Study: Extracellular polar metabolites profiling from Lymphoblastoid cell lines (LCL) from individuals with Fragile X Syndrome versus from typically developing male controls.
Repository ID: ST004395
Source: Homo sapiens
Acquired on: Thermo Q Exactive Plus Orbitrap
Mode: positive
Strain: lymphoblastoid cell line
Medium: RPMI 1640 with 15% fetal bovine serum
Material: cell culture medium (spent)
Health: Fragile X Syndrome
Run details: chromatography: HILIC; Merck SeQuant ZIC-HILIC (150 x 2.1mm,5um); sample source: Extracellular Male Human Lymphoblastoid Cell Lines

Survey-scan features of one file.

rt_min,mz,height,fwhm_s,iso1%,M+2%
4.63,309.126,1.3e7,29,-,-
4.63,355.111,1.9e6,26,19,-
4.63,115.087,1.8e6,6,7,-
4.63,138.066,1.5e6,17,8,-
4.63,290.123,9.4e5,16,-,-
4.63,311.122,5.9e5,24,18,-
4.63,152.057,4.8e5,17,-,-
4.63,199.084,4.2e5,19,-,-
4.66,86.060,2.1e6,7,-,-
4.66,180.077,1.8e6,21,8,-
4.66,114.061,1.0e6,16,-,-
4.66,307.111,7.0e5,42,20,18
4.68,166.086,1.1e6,6,-,-
4.68,70.066,5.2e5,10,-,-
4.68,231.149,5.0e5,30,-,-
4.70,466.175,2.2e6,14,24,5
4.70,115.087,2.2e6,9,6,-
4.70,72.081,1.4e6,30,-,-
4.70,120.081,1.2e6,6,-,-
4.70,114.057,4.6e5,14,-,-
4.73,171.076,5.2e6,17,-,-
4.73,114.062,1.8e6,11,-,-
4.73,73.077,7.3e5,20,-,-
4.73,97.076,7.2e5,46,-,-
4.73,114.060,5.0e5,13,-,-
4.75,422.185,4.5e5,14,29,-
4.78,114.066,2.6e8,16,5,-
4.78,227.125,7.4e6,14,8,-
4.78,111.092,3.5e6,27,-,-
4.78,115.063,2.9e6,11,5,-
4.78,263.121,1.3e6,39,17,4
4.80,166.072,1.7e6,21,-,-
4.80,141.066,1.6e6,7,-,-
4.80,172.080,4.6e5,20,-,-
4.82,121.084,1.5e6,6,-,-
4.82,114.063,1.4e6,16,5,10
4.85,218.138,9.0e6,19,11,-
4.85,136.048,1.7e6,6,-,-
4.85,687.214,1.2e6,65,-,-
4.85,114.072,8.1e5,16,-,-
4.87,86.060,5.3e6,13,5,-
4.90,103.054,2.0e6,4,-,-
4.90,146.081,1.4e6,16,-,-
4.92,88.076,6.4e6,24,-,-
4.92,118.065,8.8e5,14,10,-
4.94,120.081,3.2e7,14,9,-
4.94,166.086,2.9e7,14,10,1
4.94,298.114,5.4e5,17,15,-
4.94,149.060,5.2e5,14,11,-
4.94,144.081,4.6e5,14,-,-
4.97,158.117,2.3e7,16,8,-
4.97,74.097,6.7e6,31,-,-
4.97,111.092,3.3e6,37,-,-
4.97,103.055,2.3e6,9,9,-
4.97,96.081,1.6e6,70,-,-
4.97,146.081,1.2e6,7,-,-
4.97,112.051,8.5e5,7,-,-
4.97,95.061,7.7e5,24,-,-
4.99,171.149,2.4e6,40,-,-
4.99,234.077,1.4e6,10,6,-
4.99,241.154,7.7e5,19,11,-
4.99,210.050,5.4e5,13,12,-
4.99,70.066,5.0e5,39,-,-
4.99,294.154,5.0e5,21,-,-
4.99,114.111,4.4e5,27,-,-
5.01,255.097,2.7e6,20,12,-
5.04,141.066,5.0e6,21,7,-
5.09,229.154,1.8e6,20,14,-
5.11,73.077,6.9e5,24,-,-
5.16,137.046,7.4e5,14,-,-
5.18,130.159,4.4e6,50,-,-
5.18,115.123,2.0e6,127,-,-
5.18,72.081,1.8e6,40,-,-
5.18,139.123,9.9e5,63,-,-
5.18,98.072,7.2e5,70,-,-
5.18,97.076,6.0e5,10,-,-
5.18,168.069,4.2e5,41,-,-
5.18,83.061,4.2e5,63,-,-
5.21,112.051,1.5e7,16,4,-
5.21,144.982,1.0e6,6,-,-
5.21,104.107,9.3e5,48,-,-
5.21,228.098,7.1e5,19,12,-
5.21,146.980,4.4e5,6,-,-
5.23,86.097,3.5e6,6,-,-
5.23,455.188,1.9e6,13,19,4
5.28,74.097,6.7e6,27,-,-
5.28,250.079,6.0e5,24,10,-
5.30,86.097,1.2e7,6,-,-
5.30,178.086,4.9e5,26,11,-
5.37,86.097,3.0e7,6,-,-
5.37,148.097,4.7e5,16,-,-
5.40,126.066,6.6e5,17,9,-
5.42,687.214,1.5e6,17,40,13
5.42,209.092,4.7e5,14,14,-
5.44,132.102,7.2e7,13,-,-
5.44,144.102,9.8e6,17,1,-
5.44,335.105,6.3e6,17,17,4
5.44,145.105,7.2e5,17,6,-
5.44,270.074,5.1e5,16,7,37
5.44,319.116,4.0e5,11,16,33
5.49,158.081,7.6e5,14,8,-
5.49,114.091,7.5e5,43,-,-
5.49,70.066,4.7e5,9,-,-
5.51,118.086,2.0e6,6,-,-
5.51,130.050,1.6e6,6,-,-
5.51,130.086,8.4e5,6,-,-
5.54,133.105,3.7e6,6,-,-
5.54,245.149,4.3e5,18,16,-
5.56,74.097,6.1e6,18,-,-
5.56,171.113,2.1e6,223,-,-
5.56,70.066,5.1e5,30,-,-
5.59,88.076,7.0e6,27,-,-
5.59,130.086,3.6e6,6,-,-
5.61,130.159,6.1e6,7,-,-
5.63,76.076,2.9e6,7,4,-
5.63,84.081,1.2e6,9,-,-
5.66,86.097,6.6e7,14,-,-
5.66,202.118,8.9e5,18,10,-
5.68,204.123,1.5e7,14,11,-
5.70,130.086,5.5e6,7,8,3
5.70,130.050,5.4e6,11,7,2
5.70,111.092,2.5e6,21,-,-
5.70,84.045,1.1e6,17,-,-
5.70,291.069,7.2e5,18,-,-
5.70,193.155,5.3e5,8,-,-
5.70,141.066,5.0e5,18,-,-
5.70,160.097,4.2e5,16,-,-
5.70,123.055,4.1e5,23,-,-
5.73,132.102,1.1e8,17,7,-
5.73,86.097,8.5e7,11,0,-
5.73,130.159,6.9e6,135,9,-
5.73,87.100,5.3e6,11,2,-
5.73,140.068,4.3e6,16,7,-
5.73,106.086,7.0e5,17,-,-
5.73,173.128,4.2e5,17,-,-
5.75,118.081,2.0e6,16,-,-
5.75,118.080,9.9e5,13,-,-
5.75,174.014,9.0e5,24,-,-
5.75,137.046,6.4e5,18,-,-
5.75,319.116,4.5e5,10,-,-
5.77,80.050,6.1e5,17,-,-
5.77,118.044,4.7e5,14,-,-
5.80,133.105,5.3e6,11,-,-
5.80,257.147,4.2e6,17,12,-
5.80,87.100,3.8e6,6,-,-
5.80,118.091,2.9e6,17,6,3
5.82,74.097,5.0e6,6,-,-
5.82,235.165,2.5e6,11,9,-
5.84,118.086,4.4e8,17,0,-
5.84,119.090,2.5e7,16,7,1
5.84,133.032,9.8e6,14,5,5
5.84,88.076,6.5e6,6,-,-
5.84,102.055,6.6e5,13,-,-
5.84,87.027,4.1e5,14,-,-
5.87,150.058,2.1e7,14,6,5
5.87,104.053,3.4e6,10,4,4
5.87,72.081,1.7e6,27,-,-
5.89,118.046,5.3e5,13,-,-
5.92,188.070,9.3e6,17,14,-
5.92,88.076,6.5e6,6,-,-
5.92,205.097,5.0e6,14,14,-
5.92,234.077,1.8e6,37,12,6
5.92,96.081,1.6e6,38,-,-
5.92,250.051,5.7e5,37,-,-
5.92,146.060,4.7e5,17,-,-
5.92,118.066,4.1e5,13,-,-
5.94,74.097,6.7e6,17,-,-
5.94,104.053,3.1e6,7,5,5
5.94,118.083,1.9e6,6,-,-
5.94,118.073,5.0e5,16,-,-
5.94,319.295,4.8e5,21,25,-
5.94,159.091,4.7e5,16,-,-
5.96,119.084,9.9e5,6,7,-
5.96,114.111,4.5e5,20,-,-
5.96,148.043,4.4e5,17,-,-
5.99,174.124,1.9e6,14,10,-
5.99,156.042,8.8e5,30,-,-
6.01,74.097,7.2e6,6,-,-
6.01,96.081,1.8e6,6,-,-
6.03,196.097,4.2e5,16,14,-
6.06,139.050,5.8e5,11,7,-
6.08,100.112,4.8e5,328,-,-
6.08,208.118,4.5e5,22,-,-
6.11,96.081,1.8e6,6,-,-
6.11,112.051,5.6e5,9,-,-
6.13,138.055,1.1e6,17,8,4
6.18,228.098,1.5e6,17,9,-
6.20,112.051,7.4e5,12,5,-
6.25,132.102,6.3e6,12,-,-
6.25,114.092,1.1e6,138,7,-
6.28,111.092,3.1e6,26,-,-
6.28,171.149,2.5e6,83,-,-
6.28,98.072,5.5e5,46,-,-
6.28,128.954,5.1e5,42,-,-
6.28,83.061,4.3e5,60,-,-
6.30,282.119,9.9e5,16,14,-
6.30,144.982,5.7e5,22,-,-
6.30,170.117,4.8e5,14,13,-
6.32,182.048,6.2e5,16,7,-
6.35,104.071,4.9e6,7,-,-
6.35,156.991,1.3e6,86,-,-
6.37,204.134,7.6e6,17,9,1
6.40,72.081,3.4e6,32,-,-
6.40,100.112,5.4e5,16,-,-
6.42,96.081,1.8e6,29,-,-
6.42,158.986,4.8e5,86,-,-
6.44,104.071,7.5e6,10,4,-
6.44,148.097,1.6e6,16,7,-
6.52,194.102,2.7e6,16,8,-
6.52,176.092,1.2e6,14,8,-
6.52,130.086,9.1e5,32,8,-
6.52,244.079,5.7e5,19,-,-
6.52,100.112,5.6e5,255,9,-
6.52,257.074,4.1e5,12,-,-
6.54,72.081,1.1e7,4,-,-
6.54,129.102,1.6e6,9,8,-
6.54,86.097,9.1e5,34,-,-
6.56,116.071,4.8e6,4,-,-
6.59,72.081,1.3e7,10,5,-
6.61,117.074,1.3e6,4,-,-
6.64,88.076,7.2e6,43,-,-
6.64,70.066,3.4e6,6,-,-
6.64,90.092,1.4e6,10,-,-
6.66,113.108,8.2e6,65,7,-
6.66,171.113,2.0e6,135,-,-
6.66,123.040,1.1e6,66,-,-
6.66,124.087,5.3e5,45,-,-
6.68,74.097,9.0e6,40,-,-
6.68,111.092,3.2e6,10,-,-
6.71,90.092,1.8e6,10,6,-
6.71,143.081,4.1e5,34,-,-
6.76,136.076,1.6e6,6,-,-
6.76,104.107,9.5e5,32,-,-
6.78,156.102,6.1e5,14,-,-
6.80,116.071,4.5e8,9,6,-
6.80,117.068,1.7e6,9,-,-
6.80,139.123,1.5e6,145,-,-
6.80,138.052,6.3e5,16,-,-
6.83,72.081,2.7e6,14,-,-
6.83,368.166,7.9e5,10,26,-
6.83,160.034,6.3e5,19,-,-
6.85,70.066,3.5e7,13,7,-
6.85,116.067,3.7e6,11,-,-
6.85,116.066,3.1e6,14,-,-
6.85,234.077,2.9e6,29,10,-
6.85,116.065,1.3e6,11,-,-
6.85,157.097,1.1e6,16,8,-
6.85,116.058,1.1e6,10,-,-
6.85,116.084,7.2e5,10,-,-
6.85,116.081,6.5e5,9,-,-
6.85,116.061,5.6e5,7,-,-
6.85,116.031,5.5e5,13,-,-
6.85,116.063,4.8e5,17,-,-
6.88,136.076,4.1e6,14,8,-
6.88,203.139,2.4e6,14,11,-
6.88,117.068,2.0e6,9,-,-
6.88,245.149,6.5e5,13,-,-
6.88,117.077,5.0e5,16,-,-
6.88,116.112,4.8e5,6,-,-
6.90,147.044,1.0e6,13,9,-
6.92,170.092,1.3e7,17,8,1
6.92,182.081,1.0e7,16,10,-
6.92,165.055,3.6e6,16,11,-
6.92,123.044,1.6e6,16,7,-
6.92,250.051,1.4e6,20,8,12
6.92,122.081,1.2e6,6,-,-
6.92,148.097,9.5e5,7,-,-
6.92,118.123,7.8e5,20,-,-
6.92,189.123,7.6e5,13,18,-
6.95,158.092,4.3e6,14,7,-
6.95,146.081,9.9e5,6,-,-
6.95,119.049,9.4e5,16,-,-
6.95,241.154,8.1e5,16,15,-
6.95,91.055,5.6e5,16,-,-
6.95,226.045,4.8e5,14,-,-
6.97,123.040,1.3e6,24,-,-
6.97,98.097,6.3e5,305,-,-
7.02,159.149,5.0e5,359,-,-
7.04,113.108,7.6e6,87,-,-
7.04,88.076,7.1e6,12,-,-
7.04,115.123,3.0e6,141,7,-
7.04,72.081,2.7e6,60,-,-
7.04,171.149,2.3e6,56,-,-
7.04,148.097,2.3e6,16,6,2
7.04,96.081,1.9e6,39,-,-
7.04,87.092,8.4e5,88,-,-
7.04,125.071,6.4e5,23,-,-
7.07,146.081,2.8e6,13,7,-
7.07,100.076,5.3e5,17,-,-
7.07,276.144,5.0e5,12,11,-
7.07,164.067,4.6e5,86,-,-
7.12,74.097,8.7e6,9,-,-
7.12,122.081,5.6e6,13,4,1
7.12,229.154,2.8e6,14,13,-
7.12,104.071,9.7e5,35,5,-
7.14,203.052,1.5e6,9,5,-
7.19,141.138,5.4e5,329,11,-
7.21,168.069,7.5e5,73,6,-
7.21,256.081,7.0e5,11,13,-
7.21,114.066,6.0e5,24,-,-
7.21,126.055,4.7e5,10,-,-
7.24,162.112,5.7e7,13,8,1
7.26,274.092,5.8e5,13,13,-
7.26,204.086,5.4e5,19,-,-
7.28,160.133,3.1e6,14,9,4
7.31,146.117,8.7e6,13,8,1
7.31,144.102,1.8e6,14,8,-
7.33,175.108,7.6e6,11,8,1
7.33,112.076,5.8e5,13,-,-
7.35,166.053,2.6e6,10,6,5
7.35,414.177,1.6e6,13,17,-
7.35,126.055,6.6e5,13,-,-
7.35,413.181,4.3e5,13,-,-
7.38,212.095,1.4e7,37,7,5
7.38,170.092,5.6e6,16,-,-
7.38,176.092,1.0e6,7,-,-
7.38,124.087,1.0e6,29,7,-
7.38,247.128,4.1e5,11,-,-
7.40,74.097,8.5e6,22,-,-
7.45,259.092,4.5e5,11,12,-
7.47,168.077,8.9e5,13,9,-
7.50,116.071,1.7e6,27,-,-
7.52,176.092,1.6e6,9,-,-
7.67,170.092,3.8e6,13,-,-
7.67,274.092,4.4e5,19,15,-
7.69,171.149,2.3e6,17,-,-
7.71,88.076,6.1e6,14,-,-
7.71,174.087,6.2e5,19,13,-
7.76,74.061,7.5e5,6,-,-
7.79,176.092,5.8e6,6,-,-
7.79,205.068,2.6e6,12,7,-
7.81,247.140,4.3e6,14,11,-
7.86,194.102,1.1e7,21,7,1
7.86,176.092,7.4e6,30,7,-
7.86,263.073,1.0e6,13,13,-
7.86,110.071,5.1e5,7,-,-
7.88,234.077,6.3e6,14,8,5
7.88,203.052,2.1e6,19,7,-
7.88,118.086,1.7e6,13,-,-
7.88,244.097,5.7e5,14,-,-
7.91,120.066,6.0e6,13,4,-
7.91,102.055,1.7e6,13,6,-
7.91,74.061,1.7e6,11,4,-
7.91,106.086,1.3e6,17,6,-
7.93,133.080,3.8e6,6,-,-
7.93,391.101,2.2e6,20,14,4
7.93,133.074,1.1e6,6,-,-
7.93,138.066,8.6e5,11,-,-
7.93,129.066,7.3e5,17,-,-
7.93,390.105,5.9e5,19,-,-
7.93,70.066,5.2e5,7,-,-
7.93,116.107,4.4e5,241,-,-
7.95,154.058,1.8e6,6,-,-
7.95,86.097,6.0e5,42,-,-
7.95,219.134,4.0e5,13,-,-
7.98,297.057,1.9e6,16,-,-
7.98,133.074,1.7e6,10,-,-
8.00,158.986,4.0e5,40,-,-
8.02,83.061,1.3e6,6,-,-
8.02,319.038,4.5e5,11,-,-
8.05,132.066,8.0e7,11,6,1
8.05,86.060,1.0e7,14,5,-
8.05,156.077,1.0e7,13,-,-
8.05,114.066,3.9e6,9,-,-
8.05,104.107,3.7e6,9,-,-
8.05,110.071,3.1e6,10,-,-
8.05,114.055,1.5e6,14,-,-
8.07,280.092,8.9e6,13,8,2
8.10,132.077,3.3e8,16,5,-
8.10,258.110,2.6e7,13,8,1
8.10,136.048,2.8e6,16,-,-
8.10,154.058,2.3e6,11,-,-
8.10,296.065,6.5e5,14,-,-
8.10,263.146,6.3e5,11,-,-
8.10,343.164,5.5e5,18,-,-
8.12,90.055,1.4e7,14,3,-
8.12,88.076,6.6e6,6,-,-
8.12,130.159,4.1e6,16,-,-
8.12,133.074,3.8e6,14,6,-
8.12,148.080,1.4e6,6,-,-
8.14,84.045,1.3e7,4,-,-
8.14,110.071,5.9e6,9,-,-
8.14,165.051,4.5e5,31,-,-
8.17,104.107,1.1e7,9,4,-
8.17,114.066,6.9e6,9,5,-
8.17,83.061,4.3e6,9,4,-
8.17,309.129,1.3e6,23,14,-
8.17,86.097,8.3e5,137,-,-
8.17,331.110,7.5e5,17,16,-
8.19,129.066,2.6e7,13,6,1
8.19,133.080,8.1e6,6,-,-
8.19,348.070,4.0e5,16,-,-
8.21,169.058,1.5e7,9,5,1
8.21,88.076,6.9e6,9,-,-
8.21,151.048,2.8e6,23,7,-
8.21,72.081,2.2e6,28,-,-
8.21,96.081,1.5e6,14,-,-
8.21,130.069,1.5e6,6,10,39
8.21,185.032,6.4e5,23,-,-
8.24,229.118,2.7e6,14,12,-
